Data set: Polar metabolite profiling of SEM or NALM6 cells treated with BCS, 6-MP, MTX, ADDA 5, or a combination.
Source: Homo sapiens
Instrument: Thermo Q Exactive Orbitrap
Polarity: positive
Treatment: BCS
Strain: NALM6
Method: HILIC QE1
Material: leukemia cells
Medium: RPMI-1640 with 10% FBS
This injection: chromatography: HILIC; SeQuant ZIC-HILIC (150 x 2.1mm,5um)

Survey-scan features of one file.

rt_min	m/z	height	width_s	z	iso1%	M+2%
0.09	74.096	1.3e7	7	-	-	-
0.19	253.104	7.6e6	22	-	-	-
0.19	100.063	1.5e6	7	-	-	-
0.29	269.099	5.9e6	22	1	17	5
0.34	140.082	1.4e6	22	-	-	-
0.36	118.086	1.8e6	10	-	-	-
0.41	74.096	1.3e7	10	-	-	-
0.41	102.127	4.5e6	12	-	-	-
0.41	358.367	1.0e6	80	1	24	-
0.46	74.096	1.3e7	12	-	-	-
0.46	99.079	3.7e6	9	-	-	-
0.54	74.096	1.1e7	6	-	-	-
0.54	102.128	1.8e6	15	-	-	-
0.54	118.086	1.3e6	12	-	-	-
0.66	125.090	1.7e7	12	1	2	-
0.66	125.084	2.6e6	12	-	-	-
0.66	100.063	2.3e6	9	-	-	-
0.69	99.079	3.3e6	6	-	-	-
0.69	118.086	1.8e6	7	-	-	-
0.76	99.079	2.1e6	15	-	-	-
0.84	125.090	1.2e7	9	-	-	-
0.84	125.084	2.0e6	15	-	-	-
0.86	102.128	4.5e6	9	-	-	-
0.86	75.055	8.8e5	16	-	-	-
0.89	118.086	2.1e6	12	-	-	-
0.91	74.096	1.1e7	21	1	5	-
0.96	124.087	1.6e8	7	-	-	-
0.99	74.096	1.1e7	14	-	-	-
1.01	100.063	2.6e6	14	-	-	-
1.04	99.079	3.2e6	16	-	-	-
1.04	99.074	8.7e5	19	-	-	-
1.06	125.090	1.7e7	20	1	3	-
1.09	124.091	1.5e6	28	-	-	-
1.12	125.084	2.8e6	10	-	-	-
1.12	124.082	2.3e6	15	-	-	-
1.12	85.039	1.8e6	14	-	-	-
1.12	123.079	1.7e6	18	-	-	-
1.12	81.045	1.5e6	22	1	4	-
1.12	111.066	9.1e5	13	-	-	-
1.15	124.087	2.8e8	13	-	-	-
1.20	721.505	1.2e6	15	1	58	-
1.20	736.542	1.1e6	13	1	55	-
1.23	74.096	1.2e7	21	-	-	-
1.23	708.510	8.8e5	13	1	51	-
1.31	102.127	4.2e6	20	1	9	-
1.31	118.086	2.4e6	28	-	-	-
1.31	83.060	1.4e6	29	1	7	-
1.31	111.091	9.5e5	23	-	-	-
1.34	74.096	7.7e6	10	-	-	-
1.36	124.087	2.2e8	20	-	-	-
1.53	74.096	8.8e6	18	-	-	-
1.63	102.127	3.1e6	43	-	-	-
1.63	118.086	2.3e6	21	1	7	-
1.63	75.055	9.4e5	84	-	-	-
1.66	98.071	1.7e7	11	-	-	-
1.74	124.087	3.6e8	11	1	7	-
1.74	83.060	1.5e6	28	1	6	-
1.74	85.039	1.4e6	7	-	-	-
1.74	111.066	9.0e5	18	-	-	-
1.77	102.128	2.4e6	26	-	-	-
1.82	125.084	1.8e6	13	-	-	-
1.88	902.574	1.6e6	8	1	56	-
1.88	788.545	8.6e5	8	1	47	-
1.91	904.589	6.4e6	11	1	52	20
1.91	790.559	3.2e6	13	1	55	-
1.91	627.534	2.7e6	13	1	43	14
1.91	812.543	1.7e6	8	1	36	-
1.91	836.542	1.7e6	8	1	52	-
1.91	838.558	1.6e6	8	1	45	-
1.91	887.563	1.4e6	11	1	49	-
1.91	814.558	1.4e6	13	1	47	-
1.91	902.393	1.3e6	10	1	46	-
1.91	748.525	9.7e5	13	1	63	-
1.91	840.572	9.1e5	11	1	39	21
1.99	462.966	9.4e5	8	1	18	-
2.01	760.584	6.0e7	16	1	46	12
2.01	786.599	2.6e7	18	1	51	-
2.01	732.553	2.1e7	16	1	43	-
2.01	782.568	2.0e7	18	1	50	-
2.01	810.599	1.8e7	18	1	48	26
2.01	808.584	1.8e7	18	1	47	-
2.01	758.568	1.4e7	16	1	53	-
2.01	703.574	1.3e7	14	1	45	11
2.01	788.614	1.1e7	19	1	48	9
2.01	784.583	9.5e6	18	1	45	-
2.01	734.568	9.2e6	14	1	44	9
2.01	768.552	7.4e6	21	1	46	18
2.01	311.185	7.1e6	8	1	18	-
2.01	766.573	6.9e6	13	1	44	-
2.01	768.588	6.7e6	13	1	47	24
2.01	442.037	6.2e6	8	1	15	9
2.01	794.604	5.2e6	13	1	47	-
2.01	718.573	5.2e6	14	1	43	-
2.01	746.604	4.6e6	13	1	54	17
2.01	474.009	4.3e6	8	1	20	11
2.01	806.568	4.3e6	13	1	52	-
2.01	746.567	3.9e6	16	1	47	15
2.01	724.526	3.7e6	13	1	49	13
2.01	832.583	3.4e6	19	1	52	-
2.01	834.599	3.2e6	16	1	49	-
2.01	792.588	3.1e6	16	1	62	-
2.01	744.589	3.0e6	19	1	43	-
2.01	706.537	3.0e6	16	1	47	12
2.01	701.558	2.8e6	14	1	43	-
2.01	446.992	2.6e6	8	1	17	-
2.01	796.618	2.4e6	13	1	51	18
2.01	836.614	2.3e6	13	1	45	-
2.01	441.126	2.3e6	11	1	26	-
2.01	780.552	2.3e6	19	1	55	-
2.01	766.536	2.2e6	21	1	56	-
2.01	84.509	2.1e6	14	-	-	-
2.01	716.557	2.1e6	16	1	40	-
2.01	475.087	2.0e6	11	1	30	28
2.01	744.552	2.0e6	18	1	37	-
2.01	239.127	1.9e6	10	-	-	-
2.01	772.583	1.9e6	16	1	47	-
2.01	830.568	1.9e6	13	1	61	-
2.01	752.557	1.8e6	21	1	48	24
2.01	730.537	1.8e6	16	1	50	-
2.01	774.599	1.8e6	19	1	50	-
2.01	720.587	1.7e6	13	1	44	-
2.01	750.541	1.7e6	13	1	53	-
2.01	854.568	1.6e6	11	1	51	-
2.01	470.068	1.6e6	10	-	-	-
2.01	756.553	1.6e6	19	1	56	-
2.01	84.507	1.5e6	10	-	-	-
2.01	870.995	1.4e6	8	1	43	-
2.01	856.583	1.3e6	13	1	55	-
2.01	796.581	1.3e6	8	1	46	-
2.01	718.537	1.1e6	8	1	39	-
2.01	858.598	1.1e6	11	1	42	-
2.01	772.619	9.7e5	10	1	63	24
2.01	84.620	9.3e5	10	-	-	-
2.01	820.619	9.0e5	13	1	31	-
2.01	813.681	9.0e5	14	1	43	-
2.01	502.040	8.9e5	6	-	-	-
2.01	720.551	8.6e5	8	1	28	-
2.01	87.399	8.5e5	11	-	-	-
2.04	384.771	1.6e6	11	2	56	-
2.04	356.242	1.2e6	10	-	-	-
2.04	399.250	8.9e5	11	-	-	-
2.06	125.090	2.0e7	6	-	-	-
2.06	125.084	3.3e6	6	-	-	-
2.06	184.073	1.6e6	26	-	-	-
2.09	393.285	2.1e7	14	1	22	3
2.09	376.259	1.3e7	13	1	21	3
2.09	449.348	1.1e7	14	1	28	3
2.09	434.312	5.2e6	13	1	24	-
2.09	421.316	4.9e6	13	1	24	-
2.09	171.138	1.9e6	16	-	-	-
2.09	502.292	1.2e6	14	1	28	-
2.12	149.059	5.2e6	13	1	9	-
2.12	264.078	3.2e6	11	1	16	29
2.12	357.087	1.5e6	10	-	-	-
2.12	315.122	1.3e6	11	1	20	-
2.12	393.158	9.6e5	14	-	-	-
2.12	332.149	8.8e5	11	-	-	-
2.12	370.046	8.8e5	8	-	-	-
2.14	226.180	1.9e7	8	1	15	-
2.14	244.190	9.8e6	10	1	14	-
2.14	335.105	7.5e6	8	1	18	5
2.14	160.042	6.8e6	10	1	7	5
2.14	176.070	4.1e6	10	1	10	-
2.14	380.163	3.5e6	10	1	23	-
2.14	524.370	3.0e6	14	1	30	-
2.14	243.182	2.6e6	11	2	31	-
2.14	522.355	2.3e6	14	1	28	-
2.14	289.248	1.8e6	10	-	-	-
2.14	544.339	1.7e6	13	1	36	-
2.14	149.023	1.4e6	283	-	-	-
2.14	198.185	1.3e6	13	-	-	-
2.14	302.243	1.3e6	8	-	-	-
2.14	360.180	1.2e6	10	1	25	-
2.14	180.174	1.1e6	10	-	-	-
2.17	459.067	4.0e6	10	1	22	-
2.17	496.339	3.3e6	13	1	34	-
2.17	380.036	2.9e6	11	-	-	-
2.17	403.124	2.9e6	11	1	16	-
2.17	309.226	1.7e6	8	-	-	-
2.17	163.075	1.1e6	14	-	-	-
2.17	309.126	1.0e6	10	-	-	-
2.17	377.166	8.6e5	22	-	-	-
2.20	123.079	2.4e6	6	-	-	-
2.22	348.064	1.8e7	11	1	17	5
2.22	212.164	2.9e6	10	-	-	-
2.22	230.175	1.2e6	8	-	-	-
2.25	74.096	4.9e6	14	-	-	-
2.25	228.195	4.1e6	13	1	12	-
2.25	251.185	3.9e6	8	1	13	-
2.25	225.196	2.9e6	8	1	13	-
2.25	296.131	2.3e6	73	-	-	-
2.25	405.140	2.0e6	10	1	19	-
2.25	432.280	1.3e6	8	-	-	-
2.25	431.101	1.3e6	11	-	-	-
2.25	584.107	1.3e6	10	1	35	-
2.25	445.051	1.2e6	8	-	-	-
2.25	460.203	1.2e6	45	-	-	-
2.25	237.169	1.2e6	6	-	-	-
2.25	302.195	1.2e6	8	-	-	-
2.25	368.036	9.7e5	6	-	-	-
2.25	343.295	9.5e5	6	-	-	-
2.25	476.306	9.4e5	6	-	-	-
2.25	336.155	8.5e5	6	-	-	-
2.25	242.174	8.5e5	10	-	-	-
2.28	432.085	9.1e6	6	1	20	-
2.28	336.064	6.7e6	13	1	15	-
2.28	460.080	5.9e6	6	1	22	-
2.28	398.047	5.1e6	6	1	14	-
2.28	447.096	3.8e6	6	1	19	-
2.28	344.227	2.9e6	5	-	-	-
2.28	350.080	2.5e6	6	1	17	-
2.28	388.253	2.5e6	6	-	-	-
2.28	338.097	2.2e6	6	1	15	-
2.28	336.081	1.9e6	6	-	-	-
2.28	222.031	1.8e6	6	-	-	-
2.28	198.148	1.3e6	6	-	-	-
2.28	528.179	1.3e6	6	-	-	-
2.28	419.119	1.1e6	6	-	-	-
2.28	216.195	9.4e5	8	-	-	-
2.30	521.083	7.9e6	6	1	33	8
2.30	300.201	1.9e6	5	-	-	-
2.30	124.091	1.9e6	16	-	-	-
2.30	283.174	1.6e6	5	-	-	-
2.30	431.036	1.4e6	6	-	-	-
2.36	124.087	2.8e8	19	-	-	-
2.36	98.071	1.2e7	11	-	-	-
2.36	125.084	3.1e6	6	-	-	-
2.36	99.079	2.5e6	11	-	-	-
2.36	100.063	2.3e6	10	-	-	-
2.38	289.066	2.0e6	16	-	-	-
2.38	273.071	1.2e6	13	-	-	-
2.41	239.148	3.2e6	14	-	-	-
2.41	248.102	1.2e6	19	1	13	-
2.41	249.134	1.1e6	14	-	-	-
2.41	256.175	8.8e5	11	-	-	-
2.44	239.066	1.1e8	18	1	11	1
2.44	195.076	9.4e6	19	1	9	-
2.47	149.071	8.9e6	14	-	-	-
2.47	133.076	1.9e6	18	-	-	-
2.47	239.061	1.6e6	19	-	-	-
2.47	241.081	1.5e6	18	1	12	-
2.47	177.065	1.5e6	19	-	-	-
2.47	283.029	9.9e5	18	-	-	-
2.49	366.075	3.1e7	16	1	15	4
2.49	195.122	7.7e6	14	1	9	-
2.49	192.159	7.3e6	14	1	11	-
2.49	325.102	6.7e6	13	1	20	3
2.49	238.082	5.4e6	10	1	10	-
2.49	250.118	5.0e6	16	1	12	-
2.49	388.057	3.3e6	13	1	17	-
2.49	811.602	2.7e6	13	1	55	-
2.49	279.097	2.3e6	22	1	15	-
2.49	323.087	2.2e6	13	1	12	-
2.49	340.113	2.2e6	40	-	-	-
2.49	794.603	1.6e6	11	-	-	-
2.49	151.086	1.5e6	16	1	11	-
2.49	212.095	1.3e6	27	-	-	-
2.49	735.572	1.2e6	11	-	-	-
2.49	769.555	1.2e6	13	-	-	-
2.49	347.084	9.9e5	11	-	-	-
2.49	196.096	8.7e5	8	-	-	-
2.52	294.054	3.6e6	19	1	12	5
2.55	137.071	6.6e6	19	1	8	-
2.60	124.082	1.6e6	6	-	-	-
2.60	124.090	1.4e6	37	-	-	-
2.60	215.978	1.2e6	13	-	-	-
2.63	355.113	9.6e6	18	1	17	2
2.63	377.095	4.1e6	16	1	15	-
2.63	210.069	1.1e6	13	-	-	-
2.63	139.086	1.0e6	14	-	-	-
2.65	124.082	2.0e6	19	-	-	-
2.68	167.081	2.6e8	13	1	9	-
2.68	149.071	2.6e7	13	1	9	-
2.68	121.076	1.0e7	13	1	6	-
2.68	74.096	3.7e6	22	1	5	-
2.68	136.063	2.8e6	11	-	-	-
2.68	341.141	2.1e6	10	1	16	-
2.68	114.091	1.8e6	11	-	-	-
2.68	212.055	1.8e6	21	-	-	-
2.68	198.127	1.8e6	11	1	17	-
2.68	168.078	1.8e6	13	1	9	-
2.68	120.068	1.6e6	13	-	-	-
2.68	190.097	1.5e6	13	-	-	-
2.68	201.086	8.9e5	13	-	-	-
2.71	169.097	1.0e7	11	1	9	-
2.71	251.102	4.3e6	13	1	16	-
2.71	151.096	3.9e6	14	1	8	-
2.71	417.020	1.9e6	13	1	20	-
2.71	167.075	1.9e6	11	-	-	-
2.71	396.085	1.8e6	13	1	21	-
2.71	227.066	1.8e6	21	1	15	-
2.71	266.113	1.8e6	21	1	15	-
2.71	547.058	1.7e6	13	1	25	-
2.71	355.005	1.6e6	18	-	-	-
2.71	524.097	1.0e6	13	-	-	-
2.73	125.071	2.0e6	21	-	-	-
2.73	217.081	1.2e6	13	-	-	-
2.81	100.063	1.8e6	13	-	-	-
2.87	197.092	5.9e6	22	-	-	-
2.87	269.099	3.5e6	45	-	-	-
2.87	183.076	3.2e6	19	1	8	-
2.87	74.096	2.9e6	19	-	-	-
2.87	298.096	2.8e6	16	1	12	-
2.87	280.136	2.5e6	29	-	-	-
2.87	123.079	2.2e6	26	-	-	-
2.87	102.127	1.5e6	38	-	-	-
2.87	789.618	1.4e6	11	1	27	-
2.87	268.129	1.1e6	14	-	-	-
2.87	225.086	1.1e6	16	-	-	-
2.87	460.203	1.0e6	16	1	34	-
2.87	377.166	8.7e5	16	1	34	-
2.89	124.063	3.2e6	11	1	7	-
2.89	470.032	1.8e6	18	1	20	-
2.89	256.092	1.8e6	11	-	-	-
2.89	733.556	1.6e6	11	-	-	-
2.92	95.060	1.5e6	11	-	-	-
2.95	155.081	2.7e7	13	1	8	-
2.95	335.105	4.0e6	19	1	16	6
2.95	186.076	3.6e6	16	1	8	-
2.95	111.055	2.9e6	11	-	-	-
2.95	445.108	1.4e6	19	1	22	-
2.95	243.097	1.2e6	16	1	13	-
2.95	297.107	1.1e6	27	1	24	-
2.95	382.070	1.1e6	27	-	-	-
2.95	211.071	9.3e5	14	-	-	-
2.95	227.102	9.1e5	26	-	-	-
2.95	234.133	8.7e5	19	-	-	-
2.97	79.021	2.8e7	5	-	-	-
2.97	279.058	3.5e6	14	1	12	-
2.97	878.876	1.0e6	11	1	33	30
3.03	166.097	8.4e6	8	-	-	-
3.03	466.907	3.3e6	24	1	21	18
3.03	325.102	2.3e6	14	1	17	-
3.03	373.123	1.0e6	27	1	16	-
3.05	79.021	6.4e7	11	1	2	4
3.05	450.933	6.7e6	22	1	13	-
3.05	313.102	4.7e6	18	1	14	-
3.05	123.055	4.2e6	11	1	7	-
3.08	124.082	1.9e6	14	-	-	-
3.11	141.065	1.0e6	21	-	-	-
3.13	124.083	1.4e6	8	-	-	-
3.16	195.076	4.0e6	27	1	10	-
3.16	83.060	4.0e6	13	-	-	-
3.16	74.096	2.1e6	8	-	-	-
3.18	257.076	1.0e8	41	1	10	1
3.18	445.977	7.1e7	25	1	16	12
3.18	213.086	6.5e6	35	1	12	-
3.18	477.949	3.7e6	29	1	22	-
3.18	220.117	2.3e6	48	1	12	-
3.18	353.116	1.2e6	33	-	-	-
3.18	165.065	1.2e6	25	-	-	-
3.18	269.112	1.1e6	17	1	19	-
3.18	177.065	9.1e5	25	-	-	-
3.21	167.081	3.2e7	14	-	-	-
3.21	438.059	5.4e6	27	1	21	4
3.21	121.076	2.7e6	16	1	8	-
3.21	186.089	1.7e6	14	-	-	-
3.21	185.085	1.6e6	14	-	-	-
3.21	139.086	1.5e6	13	-	-	-
3.21	410.940	1.4e6	24	1	20	19
3.21	196.060	1.4e6	33	-	-	-
3.21	873.921	1.0e6	22	1	45	31
3.24	185.088	4.3e6	6	-	-	-
3.24	814.932	2.6e6	111	-	-	-
3.24	185.083	2.2e6	13	-	-	-
3.26	185.092	2.5e8	14	1	9	-
3.26	149.071	1.7e7	17	1	8	-
3.26	120.068	2.1e6	14	1	10	-
3.29	185.100	1.4e6	10	-	-	-
3.29	185.099	1.2e6	14	-	-	-
3.32	100.063	2.0e6	11	-	-	-
3.32	85.039	1.8e6	11	-	-	-
3.34	98.071	9.5e6	13	-	-	-
3.34	190.097	1.5e6	41	-	-	-
3.34	380.167	9.8e5	81	-	-	-
3.37	166.097	2.2e7	21	1	8	-
3.37	125.090	1.8e7	13	-	-	-
3.40	79.021	7.7e6	16	-	-	-
3.40	170.081	4.6e6	14	1	8	-
3.40	359.108	3.8e6	14	1	15	-
3.40	125.084	3.0e6	13	-	-	-
3.40	114.074	2.3e6	5	-	-	-
3.40	142.049	1.7e6	14	-	-	-
3.42	123.079	3.9e6	11	-	-	-
3.42	81.045	1.4e6	13	-	-	-
3.42	82.052	1.4e6	11	-	-	-
3.42	202.070	1.2e6	24	-	-	-
3.45	113.071	6.1e7	13	1	6	-
3.45	166.097	1.9e7	14	1	9	-
3.45	215.102	1.8e7	27	1	10	-
3.45	95.060	4.8e6	13	1	6	-
3.45	171.076	2.1e6	24	-	-	-
3.45	260.112	1.8e6	17	1	11	-
3.48	343.113	1.5e7	25	1	16	2
3.48	174.076	2.7e6	32	1	8	-
3.55	124.091	1.3e6	17	-	-	-
3.55	124.090	1.1e6	19	-	-	-
3.55	284.069	8.8e5	21	-	-	-
3.58	127.086	1.7e6	21	-	-	-
3.63	180.086	2.2e6	21	1	7	-
